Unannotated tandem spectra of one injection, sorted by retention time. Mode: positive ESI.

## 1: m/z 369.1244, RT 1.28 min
strong (>30%): 157.081 205.013 207.034 235.023 254.055 323.115
medium (5-30%): 148.990 173.052 187.009 189.022 189.047 190.024 212.183 237.067 277.052 321.115 324.118 325.140

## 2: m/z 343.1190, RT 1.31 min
strong (>30%): 191.059 227.036 307.141
medium (5-30%): 105.030 133.039 140.036 157.080 162.061 163.094 189.039 196.067 209.076 210.022 223.832 224.032 277.158 308.143 309.218

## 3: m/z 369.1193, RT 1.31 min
strong (>30%): 187.005 207.030 323.116
medium (5-30%): 130.979 148.982 157.082 160.084 189.041 190.024 207.054 221.019 225.009 235.026 254.049 321.126 322.117 323.224 324.122

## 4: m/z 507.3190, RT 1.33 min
strong (>30%): 171.038 191.064 278.983 307.157 309.977 373.221 391.242 507.314
medium (5-30%): 78.107 154.077 189.028 209.073 233.081 307.137 335.006 366.116 391.275 409.074

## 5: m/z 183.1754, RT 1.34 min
strong (>30%): 81.068 97.967 114.046 115.001 126.046 131.973 141.957 154.076 159.970 162.061 177.985
medium (5-30%): 97.931 114.022 125.986 148.982 155.073

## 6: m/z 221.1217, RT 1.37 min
strong (>30%): 154.075
medium (5-30%): 105.039 114.045 191.059 209.078
weak (<5%): 133.051 156.070 157.077 163.028 202.191

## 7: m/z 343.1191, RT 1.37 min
strong (>30%): 173.047 173.992 191.058 211.020 307.143
medium (5-30%): 133.014 157.085 189.036 197.032 209.070 215.121 227.036 229.027 245.040 247.042 309.194 319.031 343.120

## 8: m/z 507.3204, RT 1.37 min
strong (>30%): 235.961 257.142 262.925 264.898 278.981 295.034 334.835 369.158 373.227 391.234 450.090
medium (5-30%): 307.131 335.385 369.865 374.236 393.058 430.011 449.183

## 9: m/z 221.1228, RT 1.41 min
strong (>30%): 154.075
medium (5-30%): 87.025 96.032 105.038 112.972 114.041 115.007 125.051 134.062 154.042 155.071 157.050 163.079 177.971 183.092 209.075
weak (<5%): 191.055 205.070

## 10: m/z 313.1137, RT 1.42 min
strong (>30%): 197.027 311.112 313.116
medium (5-30%): 75.017 97.884 113.135 149.069 154.074 156.995 171.023 193.042 196.032 199.029 211.046 215.038 216.087 256.075 293.200

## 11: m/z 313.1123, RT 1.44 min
strong (>30%): 215.040 313.113
medium (5-30%): 95.051 149.055 156.999 159.059 197.024 211.040 213.067 214.043 216.040 235.118 237.056 259.987 267.152 293.155 294.154 309.764

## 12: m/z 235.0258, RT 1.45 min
strong (>30%): 86.095 112.963 130.979 148.992 151.030 157.080 173.049 187.001 189.038 207.025 208.042 215.150 219.059 235.028
medium (5-30%): 153.091 179.074 209.070

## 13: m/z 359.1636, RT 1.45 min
strong (>30%): 157.083 189.000 189.038 225.002 331.211
medium (5-30%): 163.080 205.013 208.028 225.071 230.046 232.071 245.008 245.099 288.913 311.137 322.884 325.110 357.250

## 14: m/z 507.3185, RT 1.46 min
strong (>30%): 189.041 191.060 197.034 215.042 219.051 257.142 295.971 307.142 351.118 373.226 375.036 387.074 391.188 391.247 392.065 393.054 473.036 507.326

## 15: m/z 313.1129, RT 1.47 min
strong (>30%): 215.039 313.113
medium (5-30%): 99.879 135.046 149.064 155.998 156.998 170.973 177.068 191.102 196.017 214.055 221.119 226.996 235.103 255.076 271.271 309.134

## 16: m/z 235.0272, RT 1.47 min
strong (>30%): 115.005 130.979 160.948 169.047 176.936 187.009 191.055 204.010 207.031 207.091 208.042 209.068 217.108 219.057
medium (5-30%): 133.016 164.988 205.019 235.027

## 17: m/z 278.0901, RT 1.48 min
strong (>30%): 117.067 131.945 133.035 189.036 204.089 208.005 219.048 220.133 224.999 233.141 237.069 237.098
medium (5-30%): 169.053 220.035

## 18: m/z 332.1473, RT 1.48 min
strong (>30%): 89.057 149.060 150.059 275.142 286.169 305.159
medium (5-30%): 197.020 255.229

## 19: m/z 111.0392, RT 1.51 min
strong (>30%): 99.015
medium (5-30%): 88.024 102.125 111.042

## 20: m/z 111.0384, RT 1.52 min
strong (>30%): 77.999 87.005 88.020 91.020 99.014 100.032

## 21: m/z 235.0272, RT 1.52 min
strong (>30%): 112.995 115.001 130.977 146.975 152.846 157.087 182.960 187.008 188.959 190.048 191.053 206.031 207.032 208.822 209.073 215.138 219.059 235.024

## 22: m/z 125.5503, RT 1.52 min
strong (>30%): 109.028 116.005 116.966

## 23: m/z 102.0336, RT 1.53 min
strong (>30%): 79.016 84.958 87.989 88.025
medium (5-30%): 89.905

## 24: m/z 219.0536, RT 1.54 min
strong (>30%): 154.073 219.054
medium (5-30%): 87.046 123.037 125.058 134.055 139.003 145.125 158.085 164.136 175.068 175.092 189.041 192.068 201.190 209.069 209.098 217.102

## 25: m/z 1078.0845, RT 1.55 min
strong (>30%): 157.083
medium (5-30%): 154.069 156.958 158.084 159.097 247.930 459.045 465.246 751.801 879.508 943.375

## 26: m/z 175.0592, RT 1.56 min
strong (>30%): 154.076
medium (5-30%): 105.037 116.975 125.003 125.063 135.946 141.091 156.958 158.006 161.160 161.182 171.036
weak (<5%): 133.019

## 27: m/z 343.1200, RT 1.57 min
strong (>30%): 165.978 191.055 209.030 227.036 229.034 307.145 341.255 343.120
medium (5-30%): 105.032 157.110 160.955 163.078 173.046 189.038 207.054 211.147 218.202 227.062

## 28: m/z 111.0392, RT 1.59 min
strong (>30%): 77.996 87.003 88.021 99.044

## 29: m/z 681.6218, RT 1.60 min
strong (>30%): 154.076 157.080 184.971 191.067 207.031 221.122 307.150 429.289 473.140 547.530 556.544 565.959 615.060
medium (5-30%): 305.044 323.113 499.059 557.041
weak (<5%): 314.336

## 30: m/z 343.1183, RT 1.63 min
strong (>30%): 140.073 183.067 209.066 241.057 283.030 305.131 307.143 307.183 309.152 343.121
medium (5-30%): 164.083 173.046 191.062 207.051 209.029 211.020 228.207 298.139

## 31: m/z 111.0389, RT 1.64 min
strong (>30%): 88.024 89.505 90.524 97.025 98.512 99.533 101.924
medium (5-30%): 99.365 99.514

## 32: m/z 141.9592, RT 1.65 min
strong (>30%): 88.022 109.028 111.049 118.974 131.020

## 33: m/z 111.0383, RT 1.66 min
strong (>30%): 87.014 96.011 97.028
medium (5-30%): 100.044

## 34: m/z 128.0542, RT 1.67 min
strong (>30%): 105.040 114.042
medium (5-30%): 86.032 96.030 105.095 107.067 115.009 117.048

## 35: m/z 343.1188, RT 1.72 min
strong (>30%): 157.077 163.077 173.046 189.040 191.057 209.022 227.037 247.079 307.144 341.128 341.262
medium (5-30%): 207.051 209.067 227.062 228.033 245.043 308.153 321.022

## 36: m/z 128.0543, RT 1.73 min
strong (>30%): 87.029 105.038 114.044 115.007 126.055
medium (5-30%): 99.003 116.867

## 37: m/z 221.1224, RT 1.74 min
strong (>30%): 154.074
medium (5-30%): 96.035 105.036 125.055 131.047 139.002 143.997 156.070 157.010 163.025 165.034 185.041 188.143 189.047 205.068 210.071 221.119

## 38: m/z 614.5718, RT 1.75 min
strong (>30%): 154.076 167.066 197.827 270.996 347.058 401.048 414.212 481.021 483.033 519.135
medium (5-30%): 294.952 311.060 344.965 353.151 362.977 547.529 555.217
weak (<5%): 284.175

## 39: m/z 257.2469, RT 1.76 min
strong (>30%): 171.012 173.041 239.159 257.250
medium (5-30%): 209.075

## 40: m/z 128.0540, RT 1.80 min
strong (>30%): 86.005 96.032 105.039 111.044 114.042
medium (5-30%): 87.027 115.003 115.037

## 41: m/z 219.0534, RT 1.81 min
strong (>30%): 95.084 112.993 154.075 164.083 189.049 201.184 219.052
medium (5-30%): 101.062 115.001 121.061 157.015 191.055 197.006 202.106 215.033

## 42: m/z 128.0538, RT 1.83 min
strong (>30%): 96.031 105.038 108.042 114.040 117.048
medium (5-30%): 126.003

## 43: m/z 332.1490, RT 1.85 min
strong (>30%): 114.950 149.059 154.074 257.138
medium (5-30%): 171.033 307.169 315.161 330.184

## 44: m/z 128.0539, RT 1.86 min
strong (>30%): 98.999 105.038 114.041

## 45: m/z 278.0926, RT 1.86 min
strong (>30%): 112.991 113.946 137.096 147.028 147.047 149.028 154.077 173.044 191.056 191.105 209.069 219.054 224.996 234.013 236.028 237.060 252.028
medium (5-30%): 144.943

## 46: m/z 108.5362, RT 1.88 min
strong (>30%): 89.506 97.513 98.471 98.513
medium (5-30%): 98.556 98.714

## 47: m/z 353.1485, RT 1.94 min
strong (>30%): 112.991 171.030 173.048 191.058 219.052 237.063 238.068 307.139
medium (5-30%): 159.089 207.054 219.101 220.082 237.024 237.092 239.061 261.078 317.243 353.151

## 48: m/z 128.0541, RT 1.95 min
strong (>30%): 96.036 105.035 113.122 114.044 114.060 117.050
medium (5-30%): 111.951 114.131
weak (<5%): 100.060

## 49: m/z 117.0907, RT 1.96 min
strong (>30%): 105.036 113.999 114.040

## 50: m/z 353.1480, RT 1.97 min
strong (>30%): 191.058 219.053 237.065
medium (5-30%): 107.087 115.007 173.057 189.040 191.966 207.062 209.073 238.073 239.058 249.106 256.084 266.100 303.176 308.160 333.254

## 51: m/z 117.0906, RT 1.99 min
strong (>30%): 88.832 104.806

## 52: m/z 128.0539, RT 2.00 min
strong (>30%): 87.025 105.035 107.910 109.030

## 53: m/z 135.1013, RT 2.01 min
strong (>30%): 100.026 117.090 118.100 135.099
medium (5-30%): 116.009 125.910

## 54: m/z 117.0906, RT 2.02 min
strong (>30%): 105.034 117.089

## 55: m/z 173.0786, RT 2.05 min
strong (>30%): 105.034 125.057 128.022 146.029 149.033 149.942 153.069 154.076 155.108 173.082
medium (5-30%): 119.832

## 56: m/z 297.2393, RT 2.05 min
strong (>30%): 185.077 197.878 198.029 237.067 238.057 239.241 255.226 257.244 258.243 267.139 272.875 297.241
medium (5-30%): 245.223 245.806 278.191

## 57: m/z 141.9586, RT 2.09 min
strong (>30%): 108.982 118.965

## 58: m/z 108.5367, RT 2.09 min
strong (>30%): 98.511
medium (5-30%): 87.003 89.630 90.950

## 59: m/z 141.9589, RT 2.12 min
strong (>30%): 99.080 111.040 113.022 113.961 123.079

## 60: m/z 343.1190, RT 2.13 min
strong (>30%): 104.914 155.189 157.087 158.809 173.135 191.058 209.025 229.038 245.039 281.130 303.148 305.047 307.144 315.737 322.145 323.041 326.032 343.116

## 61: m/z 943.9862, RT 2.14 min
strong (>30%): 226.005 294.024 596.447 657.966 668.035 826.246 943.995
medium (5-30%): 402.023 447.057 585.144 648.946 653.456 675.051 691.911 784.756 815.856 855.268 899.518

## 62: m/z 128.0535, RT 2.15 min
strong (>30%): 87.044 96.034 96.997 105.038 114.046 115.005

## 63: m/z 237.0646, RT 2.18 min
strong (>30%): 115.011 153.005 154.077 171.038 173.046 191.059 201.093 215.015 215.039 219.056 220.058
medium (5-30%): 147.095 215.109 229.769

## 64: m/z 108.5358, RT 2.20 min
strong (>30%): 89.508 96.010 98.513
medium (5-30%): 96.221 97.513 97.562 98.578

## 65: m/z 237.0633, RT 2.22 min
strong (>30%): 101.094 152.853 215.144 219.051 237.065
medium (5-30%): 112.987 121.153 156.998 183.113 189.101 191.055 207.034 209.074 215.039 217.850

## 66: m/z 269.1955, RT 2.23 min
strong (>30%): 82.883 91.058 105.040 117.092 118.998 135.109 141.087 156.821 157.080 210.103 227.032 229.233 233.220

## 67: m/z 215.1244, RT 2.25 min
strong (>30%): 87.027 96.032 97.990 118.979 157.087 158.086 210.954 215.126
medium (5-30%): 171.785 197.118

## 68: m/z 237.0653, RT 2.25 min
strong (>30%): 115.001 123.110 132.927 142.999 156.998 173.044 177.081 191.058 197.030 209.073 215.036 219.054 237.068

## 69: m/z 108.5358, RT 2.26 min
strong (>30%): 86.005 98.513
medium (5-30%): 97.931
weak (<5%): 98.696

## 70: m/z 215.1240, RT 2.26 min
strong (>30%): 126.990 134.016 157.082 157.102 191.065 193.155 215.125
medium (5-30%): 81.887 97.103 138.984 151.076 154.967 194.043 196.987 197.009 199.135 200.088 210.965

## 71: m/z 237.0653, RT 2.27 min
strong (>30%): 87.100 90.979 151.027 173.051 209.072 209.116 215.037 237.066
medium (5-30%): 188.001 190.847 218.960 219.063 225.752 232.028
weak (<5%): 192.186

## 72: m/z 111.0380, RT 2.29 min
strong (>30%): 79.018 87.003 88.020 97.027 99.012
medium (5-30%): 99.948

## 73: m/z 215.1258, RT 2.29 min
strong (>30%): 121.056 123.115 125.986 157.085 165.167 185.079 215.124
medium (5-30%): 144.009 158.914

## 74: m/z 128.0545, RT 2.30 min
strong (>30%): 96.032 105.044 114.041 115.007 119.039

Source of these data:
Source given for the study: Homo sapiens
Acquired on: maXis
Material: personal beauty product
Method: UPLC-Q-TOF maXis positive mode
Title: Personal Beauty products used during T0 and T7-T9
